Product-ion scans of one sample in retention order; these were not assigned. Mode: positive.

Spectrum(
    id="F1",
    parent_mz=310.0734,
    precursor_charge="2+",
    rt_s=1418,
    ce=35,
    msms={130.9187: 8, 163.0077: 26, 166.9679: 8, 171.0882: 5, 180.9587: 100, 189.0387: 7, 234.9891: 16, 275.0717: 5, 278.7174: 9, 293.0903: 27, 301.7483: 16, 359.0777: 6, 360.1981: 5, 490.1663: 6}
)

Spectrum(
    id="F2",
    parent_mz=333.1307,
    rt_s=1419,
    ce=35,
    msms={109.0625: 2, 153.0711: 7, 171.0057: 10, 315.1129: 100}
)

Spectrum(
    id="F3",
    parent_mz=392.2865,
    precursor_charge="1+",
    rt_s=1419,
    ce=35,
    msms={149.0178: 100, 150.0373: 56, 166.1793: 3, 167.0421: 26, 168.0917: 7, 261.2249: 10, 261.9861: 5, 278.9444: 15, 280.0393: 35, 329.0910: 3, 347.4054: 7, 361.3951: 4, 373.8676: 13, 375.0525: 3}
)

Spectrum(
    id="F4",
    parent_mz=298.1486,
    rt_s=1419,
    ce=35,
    msms={100.9832: 43, 118.8730: 10, 239.0561: 13, 245.1174: 27, 253.0396: 9, 257.0623: 9, 262.7549: 100, 268.1434: 7, 269.2449: 7, 279.9717: 92, 280.9459: 34, 282.0358: 27, 284.0332: 11, 288.7988: 10}
)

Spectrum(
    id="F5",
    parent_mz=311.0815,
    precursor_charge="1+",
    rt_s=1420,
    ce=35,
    msms={130.9178: 14, 131.9367: 3, 144.9986: 4, 162.9396: 24, 167.0128: 7, 171.0891: 5, 180.9973: 100, 189.0413: 6, 234.9841: 15, 275.0901: 3, 278.7608: 8, 283.0677: 4, 293.0479: 23, 301.7231: 10}
)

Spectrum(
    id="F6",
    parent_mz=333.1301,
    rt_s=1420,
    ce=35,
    msms={109.0318: 2, 152.9758: 6, 171.1123: 8, 315.1518: 100}
)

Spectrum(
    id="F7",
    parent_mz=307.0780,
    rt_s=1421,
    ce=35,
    msms={130.9786: 6, 144.9433: 12, 173.0640: 5, 175.1419: 8, 189.1792: 4, 217.0668: 4, 234.8187: 4, 247.9034: 4, 249.0370: 5, 252.9103: 5, 261.0488: 27, 269.7542: 7, 271.0518: 12, 288.9642: 100}
)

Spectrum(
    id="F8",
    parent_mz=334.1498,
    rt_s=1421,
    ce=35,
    msms={136.9417: 100, 153.0987: 3, 171.1535: 2, 171.9940: 6, 280.9882: 5, 297.3257: 7, 298.0719: 11, 298.6798: 24, 304.0881: 3, 315.3693: 7, 316.0779: 88}
)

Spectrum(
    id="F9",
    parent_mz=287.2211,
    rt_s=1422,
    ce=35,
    msms={125.0064: 100, 142.9695: 16, 155.0877: 8, 174.8811: 10, 198.9710: 8, 202.9077: 77, 213.0165: 7, 220.0500: 11, 225.0573: 22, 240.9110: 13, 245.1497: 8, 257.2115: 7, 268.7014: 24, 270.1442: 6}
)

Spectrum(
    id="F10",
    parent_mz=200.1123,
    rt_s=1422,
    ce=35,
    msms={83.9624: 13, 87.9525: 6, 95.0666: 7, 102.1398: 7, 108.0074: 6, 112.1326: 12, 122.1138: 7, 154.0922: 10, 158.8828: 78, 177.2024: 11, 182.0637: 100, 183.0807: 70, 183.9758: 8, 190.8251: 15}
)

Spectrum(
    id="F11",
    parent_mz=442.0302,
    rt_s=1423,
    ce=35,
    msms={209.2205: 18, 215.0450: 8, 283.1567: 29, 292.0450: 8, 292.9918: 13, 335.1121: 8, 336.3279: 18, 352.3084: 22, 354.0806: 13, 369.9301: 79, 372.2545: 9, 396.4384: 21, 424.2485: 100, 432.9227: 7}
)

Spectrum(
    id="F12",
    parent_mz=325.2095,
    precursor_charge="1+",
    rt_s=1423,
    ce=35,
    msms={195.0834: 10, 212.0977: 2, 213.1769: 5, 268.1202: 71, 269.2238: 100, 307.0470: 6}
)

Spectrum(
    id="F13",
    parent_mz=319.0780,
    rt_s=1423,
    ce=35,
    msms={139.0633: 8, 157.0293: 34, 175.0292: 8, 179.1061: 43, 185.1093: 7, 196.8550: 65, 257.0033: 7, 259.0366: 18, 259.8516: 7, 272.9178: 25, 289.0974: 9, 300.9392: 100, 301.8002: 13, 304.1575: 7}
)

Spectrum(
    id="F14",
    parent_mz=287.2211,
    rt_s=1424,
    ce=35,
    msms={124.9692: 96, 143.0561: 15, 153.1740: 9, 154.9888: 22, 174.8375: 14, 187.0361: 10, 201.0484: 8, 203.1117: 100, 223.0249: 10, 224.9175: 32, 241.0307: 17, 242.9611: 14, 251.1488: 9, 269.2375: 62}
)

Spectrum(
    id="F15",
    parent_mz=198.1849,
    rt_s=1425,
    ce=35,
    msms={68.9777: 62, 80.9119: 55, 83.0185: 87, 92.9320: 46, 95.0053: 66, 97.0170: 100, 100.0171: 30, 106.9710: 52, 111.0611: 42, 113.9769: 33, 121.0224: 53, 125.0333: 36, 127.9907: 35, 180.0200: 72}
)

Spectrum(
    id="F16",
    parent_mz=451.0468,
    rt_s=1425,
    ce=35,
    msms={157.0119: 59, 182.9647: 48, 253.1233: 32, 270.9080: 29, 291.2484: 46, 319.2025: 100, 327.3484: 29, 333.1660: 58, 349.7464: 29, 359.0905: 36, 391.0296: 59, 405.2657: 28, 415.0038: 47, 433.0307: 97}
)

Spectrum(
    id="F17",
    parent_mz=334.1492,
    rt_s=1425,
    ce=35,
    msms={119.0015: 8, 136.9802: 100, 154.1451: 3, 170.8840: 3, 172.0276: 7, 244.1432: 2, 274.8689: 3, 280.7816: 3, 288.1506: 4, 297.1149: 8, 297.7625: 4, 316.1224: 56}
)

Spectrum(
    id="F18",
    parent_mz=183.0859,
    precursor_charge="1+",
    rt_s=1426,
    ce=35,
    msms={68.9746: 3, 99.0041: 2, 110.9365: 2, 129.0113: 8, 137.0665: 7, 141.9796: 8, 146.9426: 43, 164.9487: 100}
)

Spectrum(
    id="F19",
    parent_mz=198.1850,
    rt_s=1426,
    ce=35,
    msms={68.9438: 40, 81.0026: 49, 82.9485: 100, 93.0177: 38, 94.9719: 47, 96.9577: 85, 99.8624: 29, 107.0250: 62, 111.0732: 40, 114.0208: 32, 121.1061: 45, 128.1144: 32, 162.9392: 26, 179.9281: 60}
)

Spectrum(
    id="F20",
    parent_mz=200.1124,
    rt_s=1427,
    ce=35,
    msms={97.1312: 12, 112.0121: 10, 121.9678: 15, 123.1201: 7, 125.9502: 8, 128.1622: 6, 130.0345: 7, 137.1446: 7, 154.1156: 20, 158.8342: 86, 170.9391: 7, 172.0239: 6, 181.9787: 100, 182.9795: 99}
)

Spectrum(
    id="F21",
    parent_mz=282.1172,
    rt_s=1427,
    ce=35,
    msms={92.0955: 10, 173.8595: 60, 200.0635: 100, 221.0601: 37, 222.0822: 33, 223.1642: 10, 225.0696: 12, 235.9051: 58, 237.2269: 15, 241.2019: 9, 250.8547: 11, 264.2446: 36, 266.0245: 92, 267.0263: 8}
)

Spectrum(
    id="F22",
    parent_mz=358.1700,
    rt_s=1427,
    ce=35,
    msms={105.9654: 3, 110.0605: 6, 151.0078: 51, 160.1248: 2, 178.1445: 3, 196.0151: 6, 272.1348: 9, 294.9787: 9, 300.3647: 2, 312.2178: 2, 340.3422: 100}
)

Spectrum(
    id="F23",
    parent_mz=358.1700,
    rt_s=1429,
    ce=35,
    msms={110.1192: 4, 151.0393: 100, 178.2157: 12, 196.0994: 4, 272.0775: 16, 294.9426: 15, 299.1593: 4, 313.2697: 10, 314.3530: 27, 321.9024: 4, 323.1805: 14, 339.7289: 30, 341.3467: 5, 349.0810: 7}
)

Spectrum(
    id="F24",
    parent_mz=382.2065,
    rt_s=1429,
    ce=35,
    msms={201.9568: 23, 220.2580: 45, 234.0324: 82, 252.1995: 100, 253.0458: 85, 290.0010: 28, 322.7457: 60, 323.9133: 29, 337.3044: 30, 338.2478: 55, 362.4380: 34, 364.1031: 74, 365.2831: 36, 366.1385: 24}
)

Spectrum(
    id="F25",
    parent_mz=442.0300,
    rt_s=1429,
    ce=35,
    msms={132.0633: 27, 279.9482: 31, 312.3433: 49, 324.0214: 38, 335.2272: 33, 352.0526: 45, 361.7582: 31, 369.9094: 89, 389.3261: 45, 401.6836: 39, 419.3269: 50, 423.4380: 94, 424.0933: 45, 424.8398: 100}
)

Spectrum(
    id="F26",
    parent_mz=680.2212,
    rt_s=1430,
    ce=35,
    msms={254.9429: 31, 298.7694: 22, 305.1838: 21, 364.4375: 60, 365.1682: 47, 397.4825: 39, 454.7922: 19, 460.7962: 25, 472.8220: 29, 530.5734: 19, 613.7004: 19, 645.1935: 47, 662.1343: 100, 662.7589: 36}
)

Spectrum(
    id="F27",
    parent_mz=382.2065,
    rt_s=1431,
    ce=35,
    msms={148.9858: 13, 216.0642: 28, 220.1853: 48, 234.1209: 53, 235.0933: 24, 252.0833: 100, 253.1029: 49, 306.1649: 12, 335.9394: 29, 337.0954: 41, 364.1425: 81, 365.0623: 25, 365.9483: 20, 373.1182: 15}
)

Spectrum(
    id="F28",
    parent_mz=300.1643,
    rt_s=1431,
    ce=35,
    msms={120.1176: 6, 120.9414: 10, 138.0798: 4, 200.0330: 3, 209.9631: 3, 254.0565: 8, 254.9775: 7, 255.9885: 4, 259.0186: 7, 264.9857: 9, 282.1200: 33, 283.0264: 32, 284.0311: 3, 286.0409: 100}
)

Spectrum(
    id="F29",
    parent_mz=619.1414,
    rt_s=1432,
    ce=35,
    msms={359.1312: 91, 413.1847: 4, 471.1454: 9, 489.1841: 100, 543.2028: 4, 601.1887: 40}
)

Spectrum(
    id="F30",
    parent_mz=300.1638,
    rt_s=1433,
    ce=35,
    msms={120.9916: 7, 137.9504: 4, 169.8675: 3, 254.2199: 2, 255.1698: 5, 264.0458: 6, 282.0297: 43, 282.9513: 36, 286.0149: 100, 291.0938: 5, 298.2040: 2}
)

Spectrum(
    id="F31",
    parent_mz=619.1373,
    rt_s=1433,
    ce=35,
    msms={358.2010: 3, 359.2151: 85, 413.1127: 6, 471.2825: 5, 489.1165: 100, 543.1801: 4, 601.2193: 33}
)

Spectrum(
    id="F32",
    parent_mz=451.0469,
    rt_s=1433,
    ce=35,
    msms={156.9624: 51, 183.1249: 19, 219.1445: 17, 244.9725: 12, 258.9123: 13, 277.1661: 19, 289.1437: 33, 303.1397: 12, 319.1102: 71, 332.9431: 22, 350.0130: 12, 391.0238: 15, 407.1731: 21, 433.1213: 100}
)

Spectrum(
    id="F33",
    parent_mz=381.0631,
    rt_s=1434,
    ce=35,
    msms={200.9870: 40, 219.0704: 47, 242.0478: 16, 249.0545: 53, 252.1222: 22, 262.7854: 16, 274.8564: 30, 289.0363: 16, 305.0759: 20, 317.0350: 22, 319.2124: 21, 335.0763: 24, 345.0916: 27, 363.2061: 100}
)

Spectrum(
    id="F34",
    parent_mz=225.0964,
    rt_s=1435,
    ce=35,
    msms={87.0537: 3, 104.9486: 3, 118.8925: 3, 137.0130: 3, 160.8687: 5, 165.1597: 5, 179.0806: 12, 180.9784: 4, 184.0256: 5, 189.0818: 5, 197.0601: 13, 206.9780: 100, 208.1987: 3, 209.0709: 9}
)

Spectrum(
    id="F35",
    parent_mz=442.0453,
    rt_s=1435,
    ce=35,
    msms={133.1097: 75, 263.0210: 30, 279.2196: 89, 293.3013: 36, 360.9515: 32, 366.1989: 35, 368.0842: 34, 387.0768: 44, 406.2635: 36, 419.8545: 56, 423.2754: 70, 424.1388: 100, 424.8076: 47, 433.3460: 50}
)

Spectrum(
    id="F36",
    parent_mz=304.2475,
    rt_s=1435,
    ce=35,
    msms={171.0198: 26, 188.1635: 9, 198.8829: 9, 203.9781: 7, 240.9638: 19, 244.1206: 6, 247.3018: 7, 258.1383: 20, 262.9194: 32, 273.0544: 14, 274.1137: 18, 280.7363: 8, 285.9442: 100, 286.8539: 99}
)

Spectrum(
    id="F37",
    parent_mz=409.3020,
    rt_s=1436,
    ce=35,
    msms={174.8284: 11, 247.0466: 60, 260.9443: 8, 274.8687: 21, 279.0620: 9, 287.1223: 17, 291.1118: 38, 319.0575: 35, 320.7828: 10, 331.2008: 9, 344.7610: 15, 363.0923: 28, 391.0647: 100, 392.2618: 21}
)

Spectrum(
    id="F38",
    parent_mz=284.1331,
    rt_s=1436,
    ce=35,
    msms={92.9701: 20, 95.0401: 57, 104.9373: 41, 109.0704: 25, 121.0206: 21, 135.1642: 28, 167.1953: 20, 180.0520: 29, 230.7717: 46, 242.1720: 29, 247.2492: 34, 249.0776: 95, 266.1741: 100, 270.0520: 74}
)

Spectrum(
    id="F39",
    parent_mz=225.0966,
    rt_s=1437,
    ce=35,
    msms={86.9078: 4, 105.0008: 4, 119.0752: 4, 137.0036: 3, 147.0546: 5, 160.9745: 4, 163.0850: 3, 165.0222: 6, 179.0709: 10, 181.0464: 4, 183.9182: 3, 196.9728: 12, 207.0941: 100, 209.0950: 10}
)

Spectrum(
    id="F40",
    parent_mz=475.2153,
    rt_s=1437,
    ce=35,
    msms={180.9747: 35, 271.1306: 13, 289.1625: 18, 313.2220: 64, 324.6639: 14, 342.2559: 16, 342.9181: 18, 359.1796: 24, 395.2022: 20, 409.0082: 13, 416.0031: 13, 438.8562: 18, 457.0751: 100, 459.4511: 15}
)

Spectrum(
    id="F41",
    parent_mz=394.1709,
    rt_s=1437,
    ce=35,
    msms={137.0363: 11, 179.0640: 29, 184.0961: 11, 196.8969: 100, 276.0915: 18, 304.1432: 27, 335.0292: 29, 336.1625: 16, 347.9985: 21, 349.3897: 21, 350.0072: 100, 351.2071: 12, 375.0359: 11, 376.0883: 46}
)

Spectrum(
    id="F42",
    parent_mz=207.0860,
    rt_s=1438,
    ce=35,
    msms={88.9679: 13, 90.9703: 5, 110.9739: 3, 128.8890: 6, 133.0532: 28, 145.0520: 14, 146.8565: 7, 150.9813: 56, 161.0488: 21, 163.0266: 4, 171.0260: 10, 175.2114: 4, 178.9612: 5, 189.0949: 100}
)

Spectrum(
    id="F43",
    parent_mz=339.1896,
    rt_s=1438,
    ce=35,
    msms={130.9732: 18, 133.0895: 24, 159.0706: 5, 177.0782: 100, 189.0314: 5, 207.1149: 36, 265.1895: 7, 274.3171: 4, 277.0673: 5, 292.9305: 17, 297.1384: 9, 303.2384: 10, 321.0141: 52, 327.3239: 6}
)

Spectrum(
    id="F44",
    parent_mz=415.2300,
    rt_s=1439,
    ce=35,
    msms={133.0893: 100, 146.8352: 11, 221.0717: 8, 235.0946: 11, 253.0682: 98, 283.2541: 20, 327.0472: 6, 329.0744: 8, 355.1740: 9, 363.1584: 7, 368.1750: 6, 369.2505: 10, 379.0652: 10, 397.0392: 76}
)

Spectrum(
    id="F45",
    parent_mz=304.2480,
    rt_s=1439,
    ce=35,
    msms={122.0038: 10, 124.0809: 9, 141.0095: 9, 168.9397: 12, 199.0386: 8, 201.9698: 9, 235.0775: 8, 258.3028: 26, 262.8056: 49, 276.1747: 11, 280.9255: 11, 285.8183: 61, 287.0370: 100, 295.1168: 16}
)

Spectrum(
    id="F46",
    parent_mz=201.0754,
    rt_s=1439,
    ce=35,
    msms={122.8845: 2, 126.9077: 3, 128.8723: 6, 145.1230: 2, 153.0203: 5, 154.9855: 8, 159.9992: 10, 165.0701: 8, 173.0955: 7, 182.9775: 100}
)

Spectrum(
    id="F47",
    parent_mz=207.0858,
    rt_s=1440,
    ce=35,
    msms={77.0125: 4, 89.0326: 12, 90.9808: 4, 127.0443: 3, 128.9798: 6, 133.0491: 26, 145.0831: 17, 147.0116: 6, 151.0831: 55, 160.9417: 19, 171.0973: 10, 176.1203: 3, 179.0568: 5, 188.9581: 100}
)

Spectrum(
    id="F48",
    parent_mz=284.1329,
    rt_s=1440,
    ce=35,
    msms={94.9685: 36, 104.8806: 28, 135.0637: 22, 149.1488: 12, 179.9369: 14, 230.9930: 14, 238.1141: 18, 239.0058: 24, 242.0997: 13, 247.3124: 13, 249.0739: 100, 266.1122: 55, 266.9881: 21, 270.1227: 72}
)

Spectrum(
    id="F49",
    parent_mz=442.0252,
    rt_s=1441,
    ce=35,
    msms={235.0779: 17, 312.1697: 24, 313.0390: 17, 315.1104: 14, 335.1059: 16, 336.7481: 46, 370.0147: 51, 379.0648: 26, 385.2665: 21, 387.0797: 31, 397.8067: 36, 406.1635: 16, 423.3953: 48, 424.3568: 100}
)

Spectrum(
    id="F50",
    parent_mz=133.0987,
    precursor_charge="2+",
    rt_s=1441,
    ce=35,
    msms={86.9093: 100}
)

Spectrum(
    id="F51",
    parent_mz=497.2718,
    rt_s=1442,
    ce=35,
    msms={200.7831: 7, 259.1480: 5, 306.8344: 12, 335.2604: 29, 362.9800: 9, 365.1450: 6, 368.8700: 5, 377.1143: 9, 379.0235: 10, 446.4171: 8, 450.8358: 8, 453.5067: 6, 468.6948: 14, 479.0263: 100}
)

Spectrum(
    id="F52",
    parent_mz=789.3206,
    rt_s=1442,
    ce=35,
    msms={510.7252: 43, 565.1486: 59, 567.3373: 100, 596.9876: 59, 626.8666: 54, 669.7438: 39, 753.2291: 62}
)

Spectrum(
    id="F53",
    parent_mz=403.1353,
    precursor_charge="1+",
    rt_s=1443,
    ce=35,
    msms={219.0573: 5, 223.0719: 6, 241.0935: 100, 247.0442: 2, 249.2074: 3, 271.1079: 5, 285.0318: 2, 315.0607: 5, 329.1446: 3, 341.2051: 6, 357.0291: 4, 367.1534: 7, 385.1254: 38}
)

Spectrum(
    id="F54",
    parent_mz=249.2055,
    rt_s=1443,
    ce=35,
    msms={86.9295: 3, 100.8787: 6, 114.9295: 32, 116.9236: 18, 148.9853: 6, 151.0619: 7, 158.8369: 4, 173.0697: 100, 175.0745: 8, 187.0203: 3, 193.0207: 6, 202.9811: 14, 221.2521: 5, 230.9997: 57}
)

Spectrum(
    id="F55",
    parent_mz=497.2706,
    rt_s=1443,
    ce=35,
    msms={148.9921: 8, 236.8822: 7, 312.7334: 9, 316.8592: 8, 321.2029: 15, 334.9240: 12, 349.2752: 17, 368.9960: 7, 371.6913: 7, 377.2495: 12, 379.3376: 10, 394.0887: 8, 453.0727: 8, 479.0646: 100}
)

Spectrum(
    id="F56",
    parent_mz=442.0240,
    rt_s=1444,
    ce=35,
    msms={280.1795: 42, 301.0769: 55, 344.2894: 37, 352.0342: 35, 365.0700: 27, 370.1048: 72, 377.3722: 34, 382.4382: 27, 395.9118: 62, 401.3218: 30, 405.6900: 36, 423.2385: 71, 424.3861: 100, 432.3323: 37}
)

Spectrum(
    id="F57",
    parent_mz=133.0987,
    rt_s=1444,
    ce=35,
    msms={86.9194: 100}
)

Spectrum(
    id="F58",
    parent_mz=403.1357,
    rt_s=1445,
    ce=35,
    msms={133.1140: 3, 219.0500: 6, 241.0518: 100, 340.1436: 8, 385.1989: 15}
)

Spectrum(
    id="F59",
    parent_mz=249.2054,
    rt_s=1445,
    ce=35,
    msms={87.0432: 7, 100.9518: 8, 114.8626: 24, 116.9847: 12, 149.0600: 6, 151.0429: 8, 172.9705: 100, 174.9067: 7, 189.0280: 3, 193.0956: 3, 203.1173: 11, 207.0604: 4, 221.1677: 6, 230.9592: 48}
)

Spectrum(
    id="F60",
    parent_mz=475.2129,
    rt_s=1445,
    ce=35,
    msms={221.2569: 31, 223.0457: 82, 294.8183: 52, 312.8836: 86, 324.8268: 25, 329.0778: 33, 362.6697: 31, 365.4193: 27, 375.0064: 35, 377.1260: 47, 415.8383: 34, 431.1384: 25, 455.0661: 24, 457.2747: 100}
)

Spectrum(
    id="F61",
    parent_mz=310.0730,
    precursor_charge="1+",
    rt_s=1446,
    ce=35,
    msms={130.8859: 100, 177.1035: 7, 179.9612: 19, 181.0614: 12, 244.9564: 31, 262.8359: 5, 271.9442: 34, 272.7501: 5, 277.9954: 63, 278.7171: 7, 291.1867: 10, 292.1010: 16, 292.8543: 5, 301.1821: 74}
)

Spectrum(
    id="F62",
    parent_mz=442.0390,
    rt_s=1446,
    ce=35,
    msms={235.0768: 17, 307.2408: 13, 351.0877: 35, 351.7090: 12, 365.6672: 15, 370.1515: 36, 376.1760: 15, 395.9828: 26, 405.7623: 15, 406.4347: 16, 407.2152: 12, 423.4455: 16, 425.1926: 15, 432.4141: 100}
)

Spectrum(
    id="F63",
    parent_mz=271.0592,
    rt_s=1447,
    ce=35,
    msms={139.0259: 3, 147.0963: 5, 152.9318: 20, 203.0546: 100, 210.9555: 7, 215.1557: 4, 225.0544: 8, 226.8116: 3, 229.1694: 11, 230.1891: 4, 235.0455: 4, 243.1668: 6, 253.1617: 36, 254.0400: 4}
)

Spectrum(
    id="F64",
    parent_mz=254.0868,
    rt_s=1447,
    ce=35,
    msms={138.1187: 3, 176.1372: 4, 183.1830: 3, 198.2190: 3, 199.0504: 4, 205.8905: 5, 208.2662: 3, 209.1856: 4, 210.1462: 10, 212.8063: 6, 218.2515: 17, 218.9480: 100, 236.1540: 76, 236.9412: 84}
)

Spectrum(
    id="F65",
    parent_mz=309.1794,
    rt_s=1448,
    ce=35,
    msms={126.9926: 13, 130.0362: 5, 131.0423: 24, 132.9583: 5, 146.9808: 8, 175.1412: 3, 177.1276: 100, 179.0098: 6, 231.0252: 4, 263.1372: 15, 267.2359: 4, 273.1201: 14, 291.1151: 76, 300.7346: 14}
)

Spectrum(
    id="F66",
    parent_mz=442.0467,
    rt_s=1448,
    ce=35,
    msms={133.1161: 95, 273.3314: 42, 280.2723: 100, 314.7614: 43, 323.8400: 50, 346.0936: 51, 351.1604: 41, 369.9699: 32, 376.8424: 48, 388.3216: 50, 396.1659: 33, 407.2003: 47, 423.9284: 78, 433.1137: 79}
)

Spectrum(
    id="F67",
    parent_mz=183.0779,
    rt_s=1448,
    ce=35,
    msms={68.9658: 2, 111.0162: 2, 128.9571: 8, 137.0372: 10, 141.8584: 7, 147.0496: 38, 164.9555: 100}
)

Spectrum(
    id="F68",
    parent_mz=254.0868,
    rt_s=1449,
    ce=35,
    msms={152.0024: 3, 196.1455: 2, 198.2275: 4, 209.1600: 4, 210.1686: 6, 213.0452: 3, 219.0470: 62, 235.8958: 24, 236.7406: 100}
)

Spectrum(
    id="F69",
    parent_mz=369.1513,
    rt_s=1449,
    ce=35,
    msms={133.0779: 93, 170.9193: 39, 177.0881: 14, 180.9215: 24, 189.0934: 45, 207.0233: 43, 219.1513: 15, 221.0144: 17, 236.9659: 16, 309.1079: 27, 323.1765: 23, 327.2107: 100, 338.9960: 23, 351.0362: 60}
)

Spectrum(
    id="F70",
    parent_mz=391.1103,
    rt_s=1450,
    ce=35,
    msms={134.8685: 14, 141.0266: 24, 149.0379: 36, 167.0513: 6, 193.0008: 4, 211.0950: 20, 229.0366: 16, 233.0777: 2, 251.1422: 28, 279.0247: 8, 329.1711: 4, 373.1468: 100}
)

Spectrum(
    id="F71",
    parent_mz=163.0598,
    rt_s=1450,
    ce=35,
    msms={81.0761: 4, 88.9518: 12, 91.0092: 4, 98.8966: 3, 100.9723: 3, 103.0047: 14, 105.0015: 7, 106.9428: 33, 114.8973: 6, 119.0485: 4, 120.9647: 35, 126.9019: 15, 134.9642: 32, 145.0426: 100}
)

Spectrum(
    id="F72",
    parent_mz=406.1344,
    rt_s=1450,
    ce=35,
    msms={181.0370: 50, 227.0361: 100, 254.9506: 15, 274.2133: 33, 282.1587: 19, 287.8276: 26, 306.1246: 17, 322.0359: 14, 330.3411: 20, 344.0491: 15, 346.9384: 18, 356.4100: 16, 360.1892: 28, 388.0725: 70}
)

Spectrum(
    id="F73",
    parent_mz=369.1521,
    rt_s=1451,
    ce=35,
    msms={133.0792: 100, 171.0318: 26, 180.9660: 15, 189.0887: 16, 194.8860: 14, 207.0497: 37, 220.9774: 19, 238.9908: 27, 309.0223: 15, 323.1183: 26, 327.0912: 50, 333.3470: 17, 341.3894: 16, 351.0857: 84}
)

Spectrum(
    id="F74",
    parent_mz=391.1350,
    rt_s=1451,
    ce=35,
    msms={134.9772: 6, 141.0131: 11, 149.0066: 20, 150.9532: 2, 166.9796: 5, 193.0591: 4, 211.0398: 18, 229.0623: 16, 251.0592: 14, 278.9424: 5, 329.2380: 5, 373.1676: 100}
)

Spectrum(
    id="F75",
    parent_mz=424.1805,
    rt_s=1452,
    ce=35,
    msms={167.1325: 9, 176.9626: 7, 191.1417: 3, 209.0658: 14, 226.9921: 100, 261.1951: 6, 262.0623: 12, 291.1325: 11, 292.1605: 5, 305.9240: 5, 323.1952: 4, 324.2589: 7, 405.3438: 4, 406.2480: 2}
)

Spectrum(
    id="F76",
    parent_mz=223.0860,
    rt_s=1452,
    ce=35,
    msms={152.0102: 2, 177.0032: 100, 205.0334: 15, 207.0463: 23, 208.9173: 2}
)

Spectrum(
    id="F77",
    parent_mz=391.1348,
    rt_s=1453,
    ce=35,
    msms={135.0323: 2, 141.0222: 4, 149.0607: 14, 151.0244: 2, 166.9954: 3, 193.1112: 5, 210.9851: 18, 229.0655: 14, 251.0305: 6, 278.8873: 3, 329.2509: 4, 373.1905: 100}
)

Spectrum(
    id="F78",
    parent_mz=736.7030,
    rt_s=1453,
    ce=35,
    msms={363.3404: 41, 487.4177: 93, 554.0963: 43, 613.0036: 48, 646.0552: 100, 718.0051: 41, 719.4079: 38}
)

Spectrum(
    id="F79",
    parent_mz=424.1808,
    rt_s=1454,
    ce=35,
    msms={166.9523: 5, 176.9802: 7, 209.1029: 12, 227.0353: 100, 261.2287: 2, 262.0393: 5, 291.0805: 10, 292.1022: 5, 306.1002: 4, 324.2048: 2, 334.1596: 3, 406.0624: 6}
)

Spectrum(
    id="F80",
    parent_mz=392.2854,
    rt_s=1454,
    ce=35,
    msms={148.9856: 19, 149.9755: 9, 166.9208: 3, 168.0238: 3, 193.1636: 3, 211.1295: 7, 212.2002: 14, 229.0678: 7, 230.0359: 7, 260.3043: 2, 261.2496: 4, 330.2220: 3, 374.1117: 100, 382.7232: 5}
)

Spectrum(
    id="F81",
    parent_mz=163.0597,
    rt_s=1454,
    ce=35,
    msms={84.9887: 3, 88.9966: 6, 91.0832: 3, 100.9124: 5, 102.9966: 12, 104.9422: 4, 107.1009: 36, 117.0300: 66, 118.9372: 4, 120.9889: 36, 126.9444: 15, 130.9286: 3, 134.9337: 31, 145.0123: 100}
)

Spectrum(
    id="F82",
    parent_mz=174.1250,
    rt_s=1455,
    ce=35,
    msms={59.9860: 31, 83.9727: 9, 95.9681: 16, 96.9934: 40, 113.8707: 100, 115.0594: 16, 118.0819: 11, 126.0522: 9, 128.1486: 18, 132.0033: 28, 146.0723: 13, 153.0330: 21, 156.0209: 70, 157.1373: 8}
)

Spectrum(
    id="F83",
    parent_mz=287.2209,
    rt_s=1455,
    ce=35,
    msms={124.9620: 82, 143.0773: 20, 153.0482: 12, 174.9075: 23, 201.9622: 10, 202.9703: 100, 206.0372: 10, 223.0370: 10, 225.0243: 34, 241.1717: 39, 257.1827: 27, 259.0754: 19, 268.9922: 85, 270.1356: 22}
)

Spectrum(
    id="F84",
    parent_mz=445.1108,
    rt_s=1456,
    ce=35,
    msms={133.0217: 7, 151.0416: 94, 197.1680: 4, 260.1977: 7, 273.2139: 8, 320.8139: 6, 347.1472: 5, 357.1446: 6, 359.2294: 7, 400.2400: 5, 401.2188: 100, 426.4380: 14, 427.1585: 17, 428.9348: 11}
)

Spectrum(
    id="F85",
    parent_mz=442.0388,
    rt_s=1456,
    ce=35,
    msms={177.0073: 57, 279.9564: 100, 294.3576: 79, 302.2091: 65, 315.2617: 81, 339.9358: 53, 344.3945: 52, 362.0681: 83, 376.2733: 64, 385.0139: 63, 418.7158: 62, 422.7752: 74, 424.2534: 87, 425.1825: 87}
)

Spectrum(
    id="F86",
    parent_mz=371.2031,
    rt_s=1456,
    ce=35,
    msms={132.9742: 100, 147.0794: 27, 176.9054: 5, 183.0471: 7, 209.0512: 77, 226.0314: 8, 239.1595: 7, 252.9685: 5, 265.1617: 5, 293.3027: 6, 309.0518: 5, 325.1224: 9, 327.0948: 6, 352.8379: 14}
)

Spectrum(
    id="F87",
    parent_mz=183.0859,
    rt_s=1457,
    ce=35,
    msms={68.9765: 2, 110.9700: 2, 129.0231: 7, 137.0829: 10, 141.9104: 7, 146.9658: 37, 164.9516: 100}
)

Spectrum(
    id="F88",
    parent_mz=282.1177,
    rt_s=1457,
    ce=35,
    msms={119.0170: 42, 173.9981: 17, 199.9386: 41, 200.9709: 12, 221.0437: 63, 222.0166: 100, 239.0782: 31, 253.9508: 19, 263.8956: 56, 265.1300: 19, 266.0746: 55, 267.0713: 14, 268.0062: 13, 273.1967: 15}
)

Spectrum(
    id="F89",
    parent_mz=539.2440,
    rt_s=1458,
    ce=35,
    msms={174.9414: 8, 197.1145: 18, 209.2098: 15, 227.0286: 100, 259.3004: 15, 295.1431: 20, 301.0113: 8, 335.2852: 12, 377.0576: 13, 402.8301: 9, 420.9730: 10, 488.3118: 9, 520.7828: 20, 521.3961: 13}
)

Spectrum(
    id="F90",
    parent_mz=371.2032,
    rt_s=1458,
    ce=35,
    msms={133.0775: 100, 146.8399: 22, 161.1374: 4, 191.0682: 8, 208.8979: 79, 239.0615: 9, 283.2712: 6, 304.9948: 4, 308.7558: 8, 327.0578: 7, 350.3232: 7, 352.6906: 5, 353.3257: 18, 355.1390: 12}
)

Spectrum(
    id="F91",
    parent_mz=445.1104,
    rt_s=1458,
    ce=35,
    msms={133.0203: 15, 151.0929: 100, 311.1702: 4, 312.7775: 30, 326.7784: 9, 329.2723: 5, 357.1281: 10, 382.9855: 7, 384.9745: 4, 390.3260: 4, 399.1047: 7, 401.2430: 54, 427.3869: 15, 429.0490: 11}
)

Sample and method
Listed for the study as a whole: Petroselinum crispum, blank sample
Mass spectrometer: LTQ-FT (Thermo Fisher Scientific)
Sample: organism: Petroselinum crispum; tissue: shoot; cultivar: Paramount
Study: LC-MS analysis of parsley
